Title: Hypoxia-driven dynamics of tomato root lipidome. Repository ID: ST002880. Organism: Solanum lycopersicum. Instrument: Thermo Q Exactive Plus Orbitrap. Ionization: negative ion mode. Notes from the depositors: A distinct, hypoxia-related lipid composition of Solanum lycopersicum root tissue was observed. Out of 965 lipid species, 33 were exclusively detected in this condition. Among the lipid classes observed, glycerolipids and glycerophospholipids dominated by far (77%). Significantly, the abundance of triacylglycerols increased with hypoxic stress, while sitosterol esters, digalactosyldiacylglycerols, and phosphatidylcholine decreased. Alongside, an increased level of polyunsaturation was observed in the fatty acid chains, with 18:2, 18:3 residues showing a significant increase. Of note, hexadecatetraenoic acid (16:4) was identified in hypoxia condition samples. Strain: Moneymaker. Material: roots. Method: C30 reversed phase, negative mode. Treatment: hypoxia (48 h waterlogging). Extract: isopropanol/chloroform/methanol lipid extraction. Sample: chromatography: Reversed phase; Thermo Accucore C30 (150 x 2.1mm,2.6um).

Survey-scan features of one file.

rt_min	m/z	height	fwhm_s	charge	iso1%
1.86	134.9205	2.6e5	27	-	-
1.86	295.2278	1.8e5	27	1	20
1.86	115.9152	1.7e5	16	-	-
1.86	115.9236	1.7e5	145	-	-
1.86	115.9227	1.6e5	24	-	-
1.86	101.9227	1.3e5	82	-	-
1.86	115.9158	1.2e5	11	-	-
1.94	402.8811	5.9e4	17	-	-
1.95	383.1865	3.9e5	30	-	-
1.95	242.9056	6.5e4	51	-	-
1.99	148.9378	8.4e4	63	-	-
2.01	301.9040	1.7e5	154	-	-
2.01	197.8558	1.6e5	44	-	-
2.01	415.8813	1.5e5	48	1	31
2.01	158.9812	6.0e4	16	-	-
2.03	299.7762	1.7e5	41	-	-
2.03	198.8637	1.5e5	166	-	-
2.03	401.8806	1.4e5	17	-	-
2.03	393.1046	1.3e5	12	1	20
2.03	274.8958	1.2e5	145	-	-
2.03	146.9301	1.1e5	99	-	-
2.05	325.1843	4.9e5	37	-	-
2.05	256.9062	4.2e5	62	-	-
2.05	131.9143	3.5e5	37	1	15
2.05	526.3149	1.9e5	29	1	32
2.05	115.9149	1.5e5	12	-	-
2.05	144.9168	1.5e5	38	-	-
2.05	115.9603	1.3e5	18	-	-
2.05	194.9292	1.2e5	222	-	-
2.05	277.1444	1.1e5	22	-	-
2.05	118.9314	1.0e5	91	-	-
2.05	478.2839	9.3e4	20	-	-
2.05	293.1620	8.7e4	10	-	-
2.05	202.8566	8.6e4	69	-	-
2.05	158.9098	7.0e4	20	-	-
2.05	116.8869	6.9e4	23	-	-
2.05	358.8260	6.7e4	39	-	-
2.05	442.1077	6.6e4	13	-	-
2.05	300.7763	6.4e4	14	-	-
2.05	293.0190	6.4e4	9	-	-
2.05	315.7710	6.0e4	23	-	-
2.05	433.1809	5.5e4	10	-	-
2.12	193.9307	6.2e4	10	-	-
2.17	228.8534	9.6e4	45	-	-
2.17	187.9258	9.1e4	184	-	-
2.18	235.9258	4.1e5	4	-	-
2.18	173.9253	3.3e5	107	-	-
2.18	146.9375	2.7e5	4	-	-
2.18	190.9204	2.4e5	205	-	-
2.18	438.2626	1.7e5	24	-	-
2.18	249.9779	8.5e4	7	-	-
2.18	336.8575	7.0e4	4	-	-
2.18	265.1478	6.4e4	5	-	-
2.20	250.1447	1.7e5	21	-	-
2.22	384.1898	9.3e4	30	-	-
2.24	115.9153	1.2e5	18	-	-
2.25	571.2887	1.4e5	20	1	38
2.25	363.9435	7.8e4	28	1	32
2.26	289.8464	9.4e4	29	-	-
2.32	115.9153	1.2e5	10	-	-
2.32	193.9307	6.3e4	7	-	-
2.34	144.9784	1.1e5	10	-	-
2.34	371.8857	9.8e4	42	-	-
2.35	148.9378	8.2e4	7	-	-
2.35	116.9680	6.0e4	26	-	-
2.41	336.9125	5.9e4	32	-	-
2.43	130.9277	3.2e5	5	-	-
2.43	116.8864	5.7e4	23	-	-
2.46	319.2312	3.5e5	23	1	22
2.46	144.9168	1.5e5	27	-	-
2.46	115.9153	1.4e5	13	-	-
2.46	113.0230	8.2e4	5	-	-
2.48	118.9228	4.6e5	65	-	-
2.48	339.1999	2.5e5	40	-	-
2.48	117.9238	1.7e5	15	-	-
2.48	144.9167	1.5e5	25	-	-
2.48	196.9211	1.5e5	228	-	-
2.48	115.9158	1.1e5	8	-	-
2.48	214.8588	7.8e4	46	-	-
2.48	264.1605	5.8e4	13	-	-
2.51	483.2727	1.2e5	31	1	28
2.51	116.9237	7.5e4	10	-	-
2.51	191.9187	5.5e4	99	-	-
2.52	112.9800	6.1e4	10	-	-
2.56	100.9245	4.0e5	19	-	-
2.56	277.8747	6.1e4	12	-	-
2.57	115.8790	1.3e5	25	-	-
2.57	144.8660	1.2e5	23	-	-
2.57	337.2055	9.8e4	17	-	-
2.60	344.0932	1.5e5	20	-	-
2.60	115.9149	1.1e5	13	-	-
2.60	193.9308	6.7e4	21	-	-
2.62	130.9277	3.1e5	13	-	-
2.62	299.0956	1.1e5	18	-	-
2.62	585.3045	8.4e4	15	-	-
2.64	100.9245	3.8e5	5	-	-
2.64	113.0230	1.0e5	12	-	-
2.64	116.9236	7.5e4	6	-	-
2.64	112.9808	6.8e4	5	-	-
2.66	112.9802	6.5e4	20	-	-
2.72	566.3463	2.1e5	30	-	-
2.72	287.9035	1.1e5	72	-	-
2.73	114.9327	4.5e5	45	-	-
2.73	134.9205	2.0e5	105	-	-
2.73	115.9152	1.3e5	11	-	-
2.73	116.9681	5.8e4	19	-	-
2.76	100.9245	3.8e5	10	1	12
2.76	567.3499	6.6e4	26	-	-
2.78	115.8792	1.3e5	21	-	-
2.78	144.8658	1.1e5	21	-	-
2.78	116.8864	5.8e4	22	-	-
2.79	116.9237	7.2e4	11	-	-
2.82	130.9277	3.4e5	10	-	-
2.82	260.8989	2.2e5	111	-	-
2.82	226.9780	2.0e5	44	-	-
2.82	115.9592	1.4e5	12	1	12
2.83	478.2938	1.2e5	27	1	29
2.86	381.2317	6.2e4	12	-	-
2.87	144.8669	9.7e4	6	-	-
2.87	112.9461	6.0e4	16	-	-
2.90	115.9154	1.3e5	14	-	-
2.90	572.3839	1.1e5	26	-	-
2.90	343.8528	5.9e4	9	-	-
2.91	100.9245	3.7e5	8	-	-
2.91	144.9167	1.4e5	28	-	-
2.91	158.9674	6.0e4	40	-	-
2.93	112.9802	6.7e4	14	-	-
2.94	115.9153	1.2e5	16	-	-
2.97	112.9800	7.0e4	17	-	-
2.98	279.0722	3.5e5	5	-	-
2.98	444.1245	1.3e5	17	1	31
2.98	251.0407	7.3e4	3	-	-
3.01	115.9595	1.1e5	28	1	15
3.01	399.1268	5.7e4	17	1	41
3.02	144.9793	1.0e5	10	-	-
3.04	131.9144	3.5e5	45	-	-
3.06	116.9237	7.2e4	14	-	-
3.08	100.9245	3.5e5	13	-	-
3.08	484.3316	1.9e5	24	-	-
3.08	144.9166	1.2e5	22	-	-
3.08	115.8797	1.0e5	22	-	-
3.08	473.2824	5.7e4	14	1	48
3.10	295.2279	8.9e4	22	-	-
3.15	115.9152	1.1e5	28	-	-
3.15	289.8464	8.9e4	96	-	-
3.15	524.2995	6.2e4	13	-	-
3.17	115.9159	1.1e5	14	-	-
3.17	336.9124	5.8e4	64	-	-
3.17	163.8963	5.7e4	29	-	-
3.19	293.8697	2.2e5	35	1	26
3.19	234.8196	6.1e4	35	-	-
3.19	116.0340	5.9e4	20	-	-
3.21	144.9168	1.1e5	21	-	-
3.21	112.9460	6.5e4	20	-	-
3.21	228.9054	6.2e4	46	-	-
3.23	144.8668	1.0e5	22	-	-
3.23	245.8486	6.0e4	75	-	-
3.27	257.9085	3.7e5	98	-	-
3.27	117.0179	8.5e4	33	-	-
3.27	214.9087	7.0e4	106	-	-
3.27	556.3521	6.1e4	12	-	-
3.27	403.8237	6.1e4	34	-	-
3.31	117.9177	4.4e5	6	-	-
3.32	144.9168	1.3e5	15	-	-
3.36	163.0237	1.5e5	9	-	-
3.36	159.0652	1.2e5	31	-	-
3.36	137.0232	6.5e4	10	-	-
3.37	187.0968	3.7e5	6	-	-
3.37	131.0337	3.2e5	7	-	-
3.37	131.9144	3.1e5	10	-	-
3.37	145.0494	3.0e5	56	1	6
3.37	213.9101	2.4e5	240	-	-
3.37	244.8485	2.4e5	103	-	-
3.37	335.9122	2.3e5	82	-	-
3.37	173.0810	2.2e5	21	-	-
3.37	210.9158	1.7e5	99	-	-
3.37	213.9180	1.5e5	30	-	-
3.37	371.8857	1.5e5	32	-	-
3.37	128.0339	1.2e5	22	-	-
3.37	251.0408	1.2e5	13	-	-
3.37	129.0180	1.2e5	21	-	-
3.37	179.8914	1.1e5	31	-	-
3.37	144.8650	1.1e5	8	-	-
3.37	112.9450	9.8e4	7	-	-
3.37	186.1127	9.7e4	21	-	-
3.37	112.9801	9.2e4	34	-	-
3.37	221.0814	9.1e4	11	-	-
3.37	118.9313	6.8e4	24	-	-
3.37	134.0459	5.6e4	11	-	-
3.44	130.9277	2.3e5	5	-	-
3.50	115.8785	1.1e5	10	-	-
3.52	101.9323	4.4e5	22	-	-
3.52	131.9144	3.4e5	13	-	-
3.52	144.9166	1.2e5	21	-	-
3.52	115.9152	1.1e5	15	-	-
3.53	144.9173	1.2e5	10	-	-
3.56	148.9177	1.7e5	262	-	-
3.56	148.9379	7.7e4	102	-	-
3.57	100.9245	3.6e5	5	-	-
3.57	116.9679	5.6e4	16	-	-
3.58	101.9400	2.1e5	93	-	-
3.58	115.9152	1.1e5	8	-	-
3.59	363.9435	8.8e4	88	-	-
3.63	115.9151	1.2e5	16	-	-
3.67	115.9605	9.8e4	15	-	-
3.68	101.9323	4.6e5	17	-	-
3.68	114.9327	4.3e5	34	-	-
3.68	115.8789	1.2e5	7	-	-
3.68	101.9227	1.1e5	82	-	-
3.68	144.8659	1.1e5	27	-	-
3.68	116.9236	8.3e4	17	-	-
3.68	116.8865	5.5e4	14	-	-
3.72	144.9165	1.3e5	13	-	-
3.73	102.9305	1.1e5	43	-	-
3.74	130.9277	3.2e5	63	-	-
3.74	144.9777	9.5e4	13	-	-
3.77	116.9237	7.8e4	47	-	-
3.80	117.9177	4.9e5	20	-	-
3.80	377.1426	1.3e5	15	1	27
3.81	147.9200	1.8e5	170	-	-
3.81	536.1173	6.4e4	9	1	54
3.81	127.0388	5.5e4	72	-	-
3.82	114.9327	4.1e5	33	-	-
3.82	422.1403	2.0e5	20	1	27
3.82	131.0337	1.2e5	16	-	-
3.82	115.9593	1.2e5	11	-	-
3.82	113.0229	8.9e4	10	-	-
3.82	118.9314	7.4e4	59	-	-
3.82	112.9801	7.0e4	15	-	-
3.82	158.9673	6.0e4	22	-	-
3.82	116.9676	5.8e4	19	-	-
3.83	100.9245	3.7e5	4	-	-
3.83	117.9238	2.0e5	102	-	-
3.83	121.0281	1.3e5	36	-	-
3.83	115.9152	1.3e5	13	-	-
3.83	144.9791	1.1e5	9	-	-
3.84	271.2280	3.5e5	26	1	25
3.84	144.9165	1.3e5	22	-	-
3.90	100.9245	3.3e5	3	-	-
3.94	101.9323	4.0e5	6	-	-
3.94	293.1759	8.4e4	14	1	32
3.94	193.9307	6.1e4	12	-	-
3.98	131.0337	2.3e5	7	-	-
3.98	144.9793	9.5e4	5	-	-
3.98	163.0238	8.3e4	5	-	-
4.02	112.9809	5.8e4	11	-	-
4.04	144.9165	1.3e5	30	-	-
4.04	737.3969	1.1e5	15	1	40
4.04	128.0339	1.1e5	12	-	-
4.04	251.0407	7.6e4	9	-	-
4.04	134.0459	6.5e4	3	-	-
4.04	112.9452	6.1e4	35	-	-
4.05	101.9323	4.2e5	17	-	-
4.05	131.9144	3.2e5	44	-	-
4.05	115.9150	1.1e5	16	-	-
4.14	372.1245	1.5e5	11	-	-
4.15	117.9177	4.3e5	9	-	-
4.15	327.1270	1.0e5	10	-	-
4.15	144.9774	7.6e4	9	-	-
4.22	100.9245	3.0e5	6	-	-
4.23	101.9227	1.0e5	45	-	-
4.23	115.9150	1.0e5	11	-	-
4.31	568.3620	1.7e5	11	1	26
4.31	144.9170	1.2e5	28	-	-
4.31	115.9597	1.0e5	6	-	-
4.33	100.9245	3.3e5	15	-	-
4.34	115.9152	9.7e4	10	-	-
4.34	193.9305	6.1e4	14	-	-
4.35	112.9802	5.6e4	13	-	-
4.39	279.0722	4.7e5	3	-	-
4.39	113.0231	9.3e4	11	-	-
4.39	117.0179	9.0e4	14	-	-
4.39	144.9787	8.6e4	13	1	13
4.39	115.9598	8.6e4	8	-	-
4.39	163.0238	7.0e4	9	-	-
4.42	135.8936	1.1e5	34	-	-
4.50	115.9154	8.6e4	13	-	-
4.51	115.9158	6.2e4	5	-	-
4.53	480.3096	1.8e5	12	-	-
4.53	144.9168	1.1e5	17	-	-
4.53	115.9149	9.9e4	2	-	-
4.53	148.9379	7.9e4	46	-	-
4.57	100.9245	3.3e5	4	-	-
4.57	113.0238	6.1e4	2	-	-
4.59	115.8788	1.1e5	8	-	-
4.59	144.8659	1.1e5	13	-	-
4.61	114.9327	3.9e5	34	-	-
4.61	131.9144	3.3e5	16	-	-
4.61	130.9277	2.8e5	13	-	-
4.64	118.9228	5.0e5	24	-	-
4.64	134.9205	1.7e5	44	-	-
4.64	144.9166	1.2e5	16	-	-
4.64	115.9151	1.2e5	9	-	-
4.64	158.9674	6.7e4	10	-	-
4.67	117.9238	1.5e5	29	-	-
4.67	115.9595	1.1e5	21	-	-
4.67	113.0228	1.0e5	5	-	-
4.67	144.9785	9.7e4	20	-	-
4.72	112.9800	8.0e4	16	-	-
4.73	115.8797	1.1e5	13	-	-
4.73	144.8669	9.1e4	13	-	-
4.73	194.0351	6.3e4	25	-	-
4.74	147.9200	1.5e5	233	-	-
4.74	779.4068	9.9e4	5	1	32
4.74	158.9675	8.3e4	10	-	-
4.75	100.9245	3.2e5	9	-	-
4.76	113.0229	1.3e5	17	-	-
4.76	144.9169	1.0e5	17	-	-
4.77	279.0722	3.6e5	5	1	9
4.85	101.9323	4.7e5	29	-	-
4.85	100.9245	3.6e5	12	-	-
4.85	130.9277	2.9e5	9	-	-
4.85	136.8904	2.7e5	42	-	-
4.85	115.8784	1.2e5	8	-	-
4.85	144.9166	1.1e5	12	-	-
4.85	144.8653	9.9e4	19	-	-
4.85	101.9227	9.8e4	64	-	-
4.86	115.9150	1.2e5	18	-	-
4.90	114.9327	3.9e5	11	-	-
4.90	131.9144	3.1e5	12	-	-
4.92	349.2419	1.8e5	8	1	23
4.92	146.9222	1.4e5	8	-	-
4.92	113.0238	1.1e5	7	-	-
4.94	112.9450	1.1e5	13	-	-
4.96	279.2329	1.3e5	9	1	24
4.96	144.9169	1.0e5	12	-	-
4.96	115.9149	1.1e5	7	-	-
4.96	158.9690	9.3e4	12	-	-
4.96	325.2384	8.0e4	8	-	-
4.96	116.9230	6.4e4	32	-	-
4.98	226.9780	4.6e5	26	1	7
4.98	101.9323	4.4e5	15	-	-
4.98	130.9277	2.9e5	68	-	-
4.98	121.0281	1.4e5	235	-	-
4.98	538.1331	1.4e5	14	1	45
4.98	112.9801	1.2e5	15	-	-
4.98	112.9457	1.2e5	6	-	-
4.98	158.9675	1.2e5	13	-	-
4.98	115.8793	1.1e5	10	-	-
4.98	158.9101	1.0e5	5	-	-
4.98	114.9885	9.3e4	28	-	-
4.98	148.9379	7.5e4	40	-	-
4.98	343.8526	5.7e4	11	-	-
4.99	115.9152	1.2e5	11	-	-
4.99	248.9603	5.5e4	8	-	-
5.01	313.2385	8.4e4	8	-	-
5.01	158.9824	7.9e4	3	-	-
5.01	591.2611	6.9e4	21	1	42
5.01	193.9307	6.9e4	14	-	-
5.04	144.9165	1.1e5	9	-	-
5.07	100.9245	3.7e5	8	-	-
5.09	144.9165	1.2e5	14	-	-
5.11	386.1403	8.2e4	10	1	31
5.15	134.9205	1.7e5	35	-	-
5.16	117.9177	4.6e5	9	-	-
5.16	115.9597	1.1e5	17	-	-
5.16	113.0227	1.1e5	8	-	-
5.16	144.9784	1.0e5	17	-	-
5.16	128.9273	7.8e4	55	-	-
5.16	116.9236	7.1e4	32	-	-
5.16	158.9811	5.5e4	10	-	-
5.17	100.9245	3.7e5	4	-	-
5.17	131.9144	3.1e5	17	-	-
5.20	265.1444	1.8e5	8	-	-
5.20	144.9166	1.1e5	8	-	-
5.20	144.8652	9.7e4	8	-	-
5.20	112.9452	8.2e4	12	-	-
5.20	112.9802	8.2e4	8	-	-
5.21	114.9327	3.8e5	8	-	-
5.21	100.9245	3.3e5	5	-	-
5.21	115.9150	1.1e5	10	-	-
5.23	115.8782	9.5e4	7	1	15
5.23	118.9314	8.1e4	79	-	-
5.23	289.8465	5.5e4	14	-	-
5.32	335.9122	1.3e5	54	-	-
5.32	115.8798	8.1e4	6	-	-
5.33	257.9085	2.5e5	53	-	-
5.33	144.9166	1.1e5	14	-	-
5.33	115.9603	9.1e4	9	-	-
5.33	213.9179	7.6e4	45	-	-
5.33	371.8857	6.6e4	14	1	34
5.34	144.8672	6.2e4	3	-	-
5.35	100.9245	3.2e5	13	-	-
5.35	115.9151	1.1e5	13	-	-
5.35	144.9788	8.9e4	11	-	-
5.35	112.9801	6.7e4	7	-	-
5.36	101.9323	3.5e5	18	-	-
5.36	115.9593	9.7e4	2	-	-
5.36	179.8914	6.4e4	56	-	-
5.36	215.8454	5.5e4	15	-	-
5.40	112.9803	6.2e4	8	-	-
5.47	115.9152	9.6e4	6	-	-
5.47	115.8799	6.7e4	4	-	-
5.47	112.9804	6.2e4	8	-	-
5.47	144.9168	9.5e4	14	-	-
5.48	115.9594	9.3e4	11	-	-
5.48	113.0230	8.6e4	6	-	-
5.49	115.9151	8.7e4	9	-	-
5.52	112.9802	6.0e4	7	-	-
5.54	144.9166	9.8e4	14	-	-
